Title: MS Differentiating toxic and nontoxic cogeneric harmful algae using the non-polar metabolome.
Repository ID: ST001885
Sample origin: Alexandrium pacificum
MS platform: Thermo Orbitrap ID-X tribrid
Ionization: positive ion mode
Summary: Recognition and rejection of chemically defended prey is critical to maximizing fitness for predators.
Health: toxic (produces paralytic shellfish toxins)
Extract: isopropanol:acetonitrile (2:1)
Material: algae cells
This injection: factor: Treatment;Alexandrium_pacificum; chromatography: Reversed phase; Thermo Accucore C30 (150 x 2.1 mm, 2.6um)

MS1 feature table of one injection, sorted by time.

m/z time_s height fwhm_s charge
960.859 453 9.8e5 4 1
948.859 453 9.5e5 4 1
1501.216 453 8.3e5 5 1
1791.443 453 7.3e5 4 1
1715.412 453 7.1e5 8 -
845.721 453 4.7e5 9 1
1290.406 453 4.6e5 2 1
974.875 453 4.3e5 7 1
887.788 453 4.2e5 3 -
980.770 454 1.5e6 4 1
545.456 454 6.2e5 4 -
918.812 454 5.2e5 6 1
772.660 454 4.5e5 4 -
1644.336 454 4.0e5 4 1
904.739 455 3.3e6 4 1
848.734 455 1.3e6 4 1
1689.398 455 1.3e6 3 1
1739.414 455 8.8e5 4 1
1639.380 455 8.7e5 4 1
974.817 455 8.2e5 4 -
832.739 455 5.3e5 2 -
811.622 455 3.8e5 4 -
1613.366 455 1.4e6 3 1
1663.382 455 1.2e6 4 1
1475.200 455 1.1e6 4 1
846.755 455 1.0e6 4 1
1563.350 455 7.7e5 3 1
1694.352 455 6.6e5 4 -
1587.351 455 5.8e5 3 -
1449.185 455 5.6e5 3 1
1228.969 455 5.1e5 6 -
1744.368 455 3.9e5 6 1
954.755 456 2.6e6 4 1
802.692 456 2.3e6 4 1
898.786 456 2.1e6 6 1
898.750 456 1.6e6 3 1
819.648 456 1.3e6 3 1
896.770 456 1.0e6 3 1
1618.322 456 7.7e5 4 1
1668.337 456 6.5e5 2 1
1568.306 456 6.4e5 3 1
495.441 456 6.2e5 3 -
839.754 456 5.4e5 6 -
1108.854 456 5.4e5 9 1
687.608 456 3.9e5 3 -
1637.366 456 3.9e5 2 1
938.781 456 3.8e5 7 1
868.739 456 2.4e6 4 1
752.677 456 1.1e6 4 1
1720.367 456 4.9e5 9 -
861.637 456 4.1e5 4 1
726.661 457 1.7e6 4 1
1407.138 457 1.7e6 4 1
812.734 457 1.1e6 4 1
1670.348 457 7.2e5 3 1
1716.416 457 6.9e5 8 -
1665.392 457 6.1e5 6 1
796.739 457 6.0e5 5 -
1459.169 457 1.8e6 4 1
995.788 457 1.2e6 5 -
1520.093 457 6.9e5 6 1
852.744 457 3.8e5 3 -
920.771 458 2.4e6 4 1
900.744 458 2.2e6 3 1
828.708 458 1.6e6 10 1
866.781 458 1.2e6 4 1
948.802 458 8.1e5 3 1
1672.177 458 7.5e5 4 1
1742.432 458 7.3e5 6 -
871.737 458 6.6e5 5 -
369.352 458 4.8e5 4 1
913.669 458 4.3e5 5 -
823.823 458 2.5e6 4 1
1515.231 458 2.4e6 4 1
1817.460 458 1.3e6 3 1
1767.443 458 1.2e6 4 1
1867.475 458 7.4e5 4 1
1772.398 458 6.5e5 3 1
1843.474 458 6.5e5 3 1
458.420 458 6.3e5 8 -
1797.404 458 3.8e5 4 1
736.718 459 3.2e6 4 1
1052.864 459 2.3e6 3 1
837.839 459 2.0e6 4 1
996.801 459 1.2e6 2 1
1893.491 459 5.4e5 3 1
838.765 459 5.0e5 5 -
973.726 460 2.5e6 4 -
1020.802 460 8.9e5 4 -
879.727 460 8.0e5 5 -
1792.448 460 7.9e5 4 -
1822.416 460 5.9e5 4 1
975.732 460 5.5e5 4 -
963.684 460 4.6e5 3 1
762.734 460 3.7e5 7 -
1458.077 460 1.7e6 3 1
1496.093 460 1.4e6 3 1
778.692 460 1.1e6 5 1
1132.854 460 9.4e5 8 -
931.758 460 8.2e5 4 -
934.808 460 4.4e5 5 -
1484.093 461 7.8e5 4 1
1364.425 461 5.2e5 3 1
847.679 461 2.8e6 7 1
772.649 461 1.8e6 4 1
1120.833 461 1.4e6 4 1
1747.388 461 5.2e5 4 -
845.733 462 1.8e6 7 1
890.781 462 1.0e6 4 -
1615.382 462 7.1e5 2 1
1525.421 462 7.0e5 3 1
874.750 462 6.7e5 4 1
789.753 462 5.8e5 4 -
1646.353 462 4.1e5 4 1
858.754 462 4.0e5 3 -
1038.885 462 1.1e6 7 -
1572.124 462 1.1e6 4 1
875.854 462 1.1e6 3 1
1546.108 462 8.8e5 4 1
872.771 462 7.7e5 5 1
889.870 462 7.6e5 3 1
1621.342 462 4.9e5 3 -
1722.384 462 4.4e5 3 1
896.771 463 2.5e6 4 1
1433.015 463 2.4e6 4 1
1039.888 463 1.3e6 3 -
1743.444 463 1.2e6 7 1
1667.413 463 1.1e6 3 1
1133.857 463 7.8e5 7 -
752.692 463 2.5e6 4 1
1717.429 463 2.0e6 4 1
766.708 463 1.5e6 4 1
924.801 463 1.3e6 6 1
788.749 463 1.1e6 6 -
767.694 463 1.1e6 2 -
1826.438 463 1.0e6 5 -
1694.432 463 1.0e6 3 -
1774.413 463 6.1e5 8 1
846.735 463 4.3e5 4 -
1769.458 464 3.1e6 4 1
804.708 464 2.2e6 4 1
947.778 464 1.4e6 4 -
940.797 464 1.3e6 4 1
949.726 464 1.2e6 6 -
959.782 464 1.2e6 3 1
682.613 464 1.1e6 4 -
960.802 464 1.1e6 4 1
798.718 464 9.8e5 4 1
573.488 464 8.2e5 4 -
991.697 464 6.6e5 4 -
297.242 464 5.0e5 4 -
1851.449 464 4.6e5 3 -
974.817 464 2.3e6 4 1
1845.490 464 1.8e6 4 1
1641.397 464 1.2e6 7 -
665.587 464 1.1e6 4 1
1793.459 464 9.4e5 8 1
1592.385 464 8.4e5 3 -
973.805 464 8.1e5 6 -
1824.431 464 8.1e5 4 -
1583.335 464 7.8e5 3 -
997.795 465 3.3e6 4 1
1028.864 465 3.3e6 5 1
1895.506 465 2.0e6 4 1
1642.400 465 1.9e6 3 1
999.741 465 1.8e6 6 1
956.771 465 1.1e6 4 -
1795.470 465 1.1e6 6 1
173.449 465 1.0e6 8 -
1901.464 465 7.1e5 4 -
1110.869 465 6.5e5 7 -
1827.441 465 3.8e5 6 -
623.503 465 3.8e5 4 -
1078.880 466 3.2e6 4 1
1919.506 466 2.7e6 4 1
173.448 466 1.6e6 3 -
1022.817 466 1.4e6 3 1
1874.446 466 1.2e6 3 1
1691.413 466 1.1e6 2 1
950.729 466 1.1e6 6 -
1010.817 466 7.5e5 4 1
939.684 466 6.3e5 7 -
940.687 466 6.3e5 4 -
1925.466 466 6.3e5 3 1
495.441 466 6.1e5 6 -
796.739 466 5.8e5 4 -
982.786 466 4.9e5 3 -
1783.966 466 4.7e5 7 -
836.770 466 2.5e6 6 1
854.724 466 2.2e6 9 1
1024.833 466 1.8e6 4 1
880.739 466 1.6e6 8 1
745.632 466 1.3e6 3 1
894.812 466 1.3e6 4 1
989.700 466 1.3e6 3 1
1825.434 466 1.1e6 6 -
1945.521 466 1.0e6 3 1
1446.077 466 9.4e5 4 1
964.833 466 8.9e5 7 -
986.817 466 7.7e5 4 -
